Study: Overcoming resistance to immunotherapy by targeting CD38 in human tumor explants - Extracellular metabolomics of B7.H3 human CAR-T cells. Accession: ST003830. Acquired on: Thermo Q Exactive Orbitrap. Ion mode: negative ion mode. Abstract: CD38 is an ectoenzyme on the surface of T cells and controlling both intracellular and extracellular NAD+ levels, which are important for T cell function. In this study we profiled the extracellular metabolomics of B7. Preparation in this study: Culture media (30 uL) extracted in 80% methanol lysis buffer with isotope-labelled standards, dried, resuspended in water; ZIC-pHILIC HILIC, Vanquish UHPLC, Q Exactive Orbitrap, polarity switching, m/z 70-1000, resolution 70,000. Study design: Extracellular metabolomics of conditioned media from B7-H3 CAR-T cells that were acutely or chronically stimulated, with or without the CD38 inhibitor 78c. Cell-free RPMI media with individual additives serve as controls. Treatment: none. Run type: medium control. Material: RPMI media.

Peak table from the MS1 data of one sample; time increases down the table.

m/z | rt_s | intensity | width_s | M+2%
618.787 | 645 | 6.4e5 | 10 | -
156.936 | 645 | 6.0e5 | 9 | -
360.876 | 645 | 5.5e5 | 13 | -
237.902 | 645 | 5.4e5 | 10 | -
538.818 | 645 | 5.4e5 | 9 | -
154.998 | 645 | 3.2e5 | 12 | -
312.093 | 645 | 2.8e5 | 9 | -
495.866 | 645 | 2.8e5 | 14 | -
315.879 | 645 | 2.4e5 | 8 | -
488.876 | 646 | 2.7e6 | 10 | -
132.946 | 646 | 2.6e6 | 13 | -
610.801 | 646 | 2.3e6 | 15 | -
140.976 | 646 | 1.7e6 | 12 | -
586.854 | 646 | 1.5e6 | 9 | -
294.927 | 646 | 1.5e6 | 9 | -
134.943 | 646 | 1.1e6 | 12 | -
110.024 | 646 | 1.0e6 | 66 | -
458.852 | 646 | 7.8e5 | 17 | -
732.723 | 646 | 5.8e5 | 10 | -
782.811 | 646 | 5.3e5 | 6 | -
276.885 | 646 | 4.6e5 | 7 | -
432.856 | 646 | 4.5e5 | 9 | -
80.963 | 646 | 3.9e5 | 12 | -
259.022 | 646 | 3.8e5 | 13 | -
280.909 | 646 | 3.2e5 | 15 | -
298.858 | 646 | 3.2e5 | 9 | -
196.061 | 646 | 3.1e5 | 16 | -
158.046 | 646 | 2.9e5 | 12 | -
166.051 | 646 | 2.8e5 | 50 | -
226.012 | 646 | 2.8e5 | 8 | -
274.140 | 646 | 2.5e5 | 10 | -
133.014 | 647 | 2.7e6 | 3 | -
172.025 | 647 | 1.4e6 | 12 | -
86.025 | 647 | 8.6e5 | 15 | -
175.946 | 647 | 8.1e5 | 15 | -
652.756 | 647 | 8.1e5 | 10 | -
554.779 | 647 | 5.2e5 | 9 | -
300.909 | 647 | 5.2e5 | 13 | -
122.966 | 647 | 5.0e5 | 12 | -
436.827 | 647 | 4.4e5 | 19 | -
308.057 | 647 | 3.7e5 | 14 | -
438.853 | 647 | 2.7e5 | 8 | -
182.046 | 647 | 2.5e5 | 25 | -
143.035 | 648 | 2.1e6 | 29 | -
314.880 | 648 | 2.0e6 | 13 | -
394.846 | 648 | 1.3e6 | 9 | -
234.913 | 648 | 8.8e5 | 15 | -
103.003 | 648 | 8.5e5 | 16 | -
256.910 | 648 | 5.2e5 | 12 | -
181.071 | 648 | 4.8e5 | 30 | -
296.869 | 648 | 4.7e5 | 12 | -
139.980 | 648 | 3.4e5 | 12 | -
336.886 | 648 | 3.3e5 | 21 | -
352.890 | 648 | 2.7e5 | 12 | -
131.046 | 649 | 9.1e5 | 29 | -
518.818 | 649 | 3.9e5 | 10 | -
167.046 | 649 | 3.8e5 | 22 | -
180.066 | 649 | 3.7e5 | 19 | -
126.019 | 649 | 3.6e5 | 27 | -
632.782 | 649 | 2.5e5 | 21 | -
125.043 | 649 | 2.4e5 | 9 | -
274.980 | 651 | 9.6e5 | 13 | -
252.924 | 651 | 6.2e5 | 28 | -
337.088 | 651 | 6.2e5 | 23 | -
108.045 | 651 | 6.2e5 | 47 | -
374.846 | 651 | 2.5e5 | 7 | -
159.030 | 652 | 9.2e5 | 44 | -
179.046 | 652 | 5.1e5 | 14 | -
333.059 | 652 | 4.5e5 | 12 | -
170.046 | 652 | 4.2e5 | 16 | -
358.886 | 652 | 3.3e5 | 17 | -
205.035 | 652 | 3.3e5 | 20 | -
261.025 | 652 | 3.2e5 | 21 | -
630.819 | 652 | 2.5e5 | 9 | -
135.030 | 653 | 2.7e6 | 16 | -
162.049 | 653 | 9.8e5 | 22 | -
118.951 | 653 | 8.1e5 | 27 | -
281.970 | 653 | 7.2e5 | 9 | -
221.060 | 653 | 5.8e5 | 9 | -
206.030 | 653 | 5.5e5 | 12 | -
236.040 | 653 | 5.4e5 | 10 | -
142.014 | 653 | 4.2e5 | 20 | -
135.945 | 653 | 3.9e5 | 21 | -
230.991 | 653 | 3.8e5 | 7 | -
225.061 | 653 | 3.6e5 | 10 | -
154.014 | 653 | 3.1e5 | 29 | -
107.023 | 653 | 2.9e5 | 6 | -
363.068 | 654 | 2.1e6 | 13 | -
461.044 | 654 | 1.7e6 | 10 | 8
363.001 | 654 | 1.6e6 | 8 | -
333.027 | 654 | 1.4e6 | 8 | -
275.021 | 654 | 1.2e6 | 7 | -
349.022 | 654 | 1.2e6 | 8 | -
376.020 | 654 | 9.9e5 | 8 | -
318.015 | 654 | 6.2e5 | 8 | -
179.062 | 654 | 5.1e5 | 13 | -
380.943 | 654 | 4.4e5 | 8 | -
305.032 | 654 | 3.3e5 | 8 | -
321.026 | 654 | 3.2e5 | 8 | -
179.066 | 654 | 3.1e5 | 13 | -
96.960 | 654 | 3.1e5 | 21 | -
247.026 | 654 | 2.5e5 | 6 | -
378.886 | 654 | 2.5e5 | 25 | -
509.058 | 654 | 2.4e5 | 10 | -
282.966 | 655 | 2.6e6 | 9 | -
351.037 | 655 | 1.3e6 | 9 | -
215.032 | 655 | 1.1e6 | 13 | -
429.024 | 655 | 9.6e5 | 8 | -
238.976 | 655 | 7.2e5 | 8 | -
189.004 | 655 | 4.9e5 | 9 | -
114.019 | 655 | 4.7e5 | 31 | -
332.030 | 655 | 4.6e5 | 8 | -
362.005 | 655 | 4.0e5 | 8 | -
350.041 | 655 | 3.5e5 | 9 | -
348.025 | 655 | 3.4e5 | 9 | -
359.119 | 655 | 2.9e5 | 8 | -
428.028 | 655 | 2.4e5 | 5 | -
279.072 | 656 | 1.5e6 | 12 | -
443.034 | 656 | 1.5e6 | 10 | -
243.062 | 656 | 1.3e6 | 10 | -
200.986 | 656 | 1.1e6 | 12 | -
321.063 | 656 | 1.0e6 | 8 | -
291.083 | 656 | 9.6e5 | 15 | -
205.052 | 656 | 7.5e5 | 12 | -
285.018 | 656 | 7.3e5 | 14 | -
193.035 | 656 | 6.6e5 | 24 | -
394.031 | 656 | 6.5e5 | 9 | -
312.977 | 656 | 5.4e5 | 14 | -
363.037 | 656 | 3.8e5 | 20 | -
201.038 | 656 | 3.6e5 | 10 | -
217.029 | 656 | 3.5e5 | 13 | -
434.864 | 656 | 3.4e5 | 25 | -
531.054 | 656 | 3.2e5 | 8 | -
170.997 | 656 | 3.0e5 | 16 | -
532.840 | 656 | 2.7e5 | 24 | -
221.012 | 656 | 2.7e5 | 14 | -
139.051 | 656 | 2.6e5 | 31 | -
156.066 | 656 | 2.6e5 | 36 | -
141.067 | 656 | 2.4e5 | 16 | -
364.057 | 658 | 2.0e6 | 7 | -
299.014 | 658 | 8.3e5 | 12 | -
323.061 | 658 | 6.2e5 | 15 | -
283.029 | 658 | 4.0e5 | 12 | -
187.024 | 658 | 3.6e5 | 14 | -
511.110 | 658 | 3.3e5 | 6 | -
293.068 | 658 | 3.1e5 | 7 | -
316.954 | 658 | 2.8e5 | 10 | -
320.067 | 658 | 2.7e5 | 5 | -
396.903 | 658 | 2.6e5 | 13 | -
141.019 | 659 | 1.1e6 | 21 | -
170.993 | 659 | 1.0e6 | 13 | -
379.068 | 659 | 9.2e5 | 8 | -
140.983 | 659 | 8.1e5 | 10 | -
397.079 | 659 | 6.9e5 | 9 | -
316.937 | 659 | 4.9e5 | 9 | -
213.051 | 659 | 4.6e5 | 9 | -
196.894 | 659 | 4.6e5 | 15 | -
124.988 | 659 | 3.3e5 | 13 | -
293.051 | 659 | 3.3e5 | 13 | -
154.051 | 659 | 2.4e5 | 57 | -
261.007 | 660 | 2.0e6 | 9 | -
142.998 | 660 | 8.4e5 | 12 | -
165.019 | 660 | 4.7e5 | 66 | -
259.045 | 660 | 3.7e5 | 13 | -
360.944 | 660 | 3.3e5 | 12 | -
257.041 | 660 | 3.1e5 | 12 | -
407.083 | 660 | 2.9e5 | 15 | -
132.030 | 661 | 1.5e6 | 24 | -
629.089 | 661 | 1.1e6 | 12 | -
469.203 | 661 | 7.5e5 | 12 | -
218.030 | 661 | 7.3e5 | 13 | -
461.057 | 661 | 4.7e5 | 12 | -
266.088 | 661 | 3.8e5 | 8 | -
302.051 | 661 | 3.3e5 | 18 | -
230.996 | 661 | 3.0e5 | 12 | -
749.050 | 661 | 2.8e5 | 8 | -
727.066 | 661 | 2.6e5 | 9 | -
243.014 | 661 | 2.5e5 | 12 | -
284.040 | 661 | 2.4e5 | 12 | -
319.030 | 662 | 1.6e6 | 9 | -
245.030 | 662 | 1.4e6 | 12 | -
185.009 | 662 | 1.3e6 | 10 | -
257.030 | 662 | 6.1e5 | 12 | -
305.062 | 662 | 5.7e5 | 9 | -
367.051 | 662 | 3.1e5 | 13 | -
198.004 | 662 | 3.0e5 | 15 | -
335.073 | 662 | 2.8e5 | 15 | -
431.046 | 662 | 2.7e5 | 10 | -
351.104 | 662 | 2.4e5 | 13 | -
531.110 | 663 | 2.3e6 | 10 | -
395.063 | 663 | 1.7e6 | 10 | -
201.004 | 663 | 8.6e5 | 12 | -
651.071 | 663 | 5.5e5 | 8 | -
91.022 | 663 | 5.1e5 | 452 | -
247.045 | 663 | 4.9e5 | 9 | -
394.067 | 663 | 4.5e5 | 12 | -
307.030 | 663 | 3.7e5 | 12 | -
186.004 | 663 | 3.6e5 | 8 | -
867.279 | 663 | 3.1e5 | 8 | -
213.040 | 663 | 2.7e5 | 14 | -
